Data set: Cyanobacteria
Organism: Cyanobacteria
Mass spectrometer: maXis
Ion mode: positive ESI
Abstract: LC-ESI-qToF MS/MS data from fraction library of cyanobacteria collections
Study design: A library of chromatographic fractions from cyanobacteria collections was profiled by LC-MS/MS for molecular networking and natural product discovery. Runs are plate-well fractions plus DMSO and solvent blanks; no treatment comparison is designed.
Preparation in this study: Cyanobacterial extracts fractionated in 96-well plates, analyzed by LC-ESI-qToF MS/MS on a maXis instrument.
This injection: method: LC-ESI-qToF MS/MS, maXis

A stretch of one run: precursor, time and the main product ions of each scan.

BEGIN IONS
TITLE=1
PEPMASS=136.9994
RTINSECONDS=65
91.053 10
97.956 7
97.995 100
101.011 7
106.999 48
107.990 9
108.994 8
114.985 8
116.005 20
117.005 8
118.001 7
119.999 7
121.006 9
121.038 8
END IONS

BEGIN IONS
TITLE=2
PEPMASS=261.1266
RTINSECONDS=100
125.057 11
130.088 12
162.972 10
178.947 14
182.163 9
186.125 12
197.968 15
201.164 9
204.930 11
206.937 13
215.044 9
219.100 16
255.171 9
261.130 100
END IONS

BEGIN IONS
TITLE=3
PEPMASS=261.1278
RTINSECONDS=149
101.009 39
101.949 42
130.085 36
148.950 34
149.103 42
153.113 41
162.971 100
208.959 41
210.126 42
214.960 34
219.098 42
226.170 47
243.094 37
259.158 35
END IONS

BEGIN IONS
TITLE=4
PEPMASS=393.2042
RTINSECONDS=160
149.024 17
150.030 7
150.955 5
167.033 6
198.116 5
229.933 5
249.880 6
311.168 4
313.062 4
313.922 4
345.163 4
353.873 4
363.189 4
393.209 100
END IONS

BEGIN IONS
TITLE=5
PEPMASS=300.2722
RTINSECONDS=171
123.117 9
140.142 11
142.148 7
162.974 12
166.086 7
167.111 7
179.961 7
223.088 11
257.066 8
257.254 12
261.122 8
263.730 7
279.097 9
300.277 100
END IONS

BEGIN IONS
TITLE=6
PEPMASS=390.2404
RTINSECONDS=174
140.145 20
149.023 89
167.033 18
205.133 31
275.055 22
288.140 19
305.130 18
326.990 20
330.896 23
332.375 22
372.233 100
373.240 19
376.229 48
386.969 19
END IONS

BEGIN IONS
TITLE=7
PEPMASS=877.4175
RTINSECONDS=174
307.107 15
337.122 8
353.098 11
371.109 17
373.103 8
434.159 10
436.159 10
452.166 22
453.168 9
454.170 15
470.180 100
471.181 26
472.177 41
473.178 13
END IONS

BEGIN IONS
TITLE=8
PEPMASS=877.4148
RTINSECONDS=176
307.106 16
319.110 9
353.099 32
355.095 17
371.108 16
372.113 12
373.106 14
434.161 22
452.167 30
454.164 19
470.178 100
471.181 42
472.177 65
473.177 17
END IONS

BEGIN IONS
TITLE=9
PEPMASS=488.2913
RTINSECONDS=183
213.134 4
223.100 4
297.210 4
319.174 4
327.260 4
341.891 4
363.272 4
413.264 7
428.832 4
444.066 4
452.283 5
470.289 6
471.272 7
488.298 100
END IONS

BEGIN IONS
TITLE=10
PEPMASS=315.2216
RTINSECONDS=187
147.984 30
149.054 30
165.157 39
214.923 41
237.071 34
255.161 49
257.979 34
264.131 30
293.141 29
296.014 30
298.233 36
313.137 29
313.177 100
313.187 65
END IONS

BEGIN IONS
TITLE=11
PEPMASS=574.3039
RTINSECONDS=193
131.084 14
140.052 11
152.050 10
157.087 9
176.920 9
193.160 8
250.053 9
298.120 8
400.237 9
476.247 9
552.273 9
556.300 100
557.309 57
558.300 25
END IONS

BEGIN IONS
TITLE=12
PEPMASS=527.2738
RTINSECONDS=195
101.075 8
140.989 8
201.081 16
233.115 10
263.110 7
343.272 9
349.171 7
415.151 7
419.196 8
427.941 7
520.553 7
525.232 8
525.278 9
527.281 100
END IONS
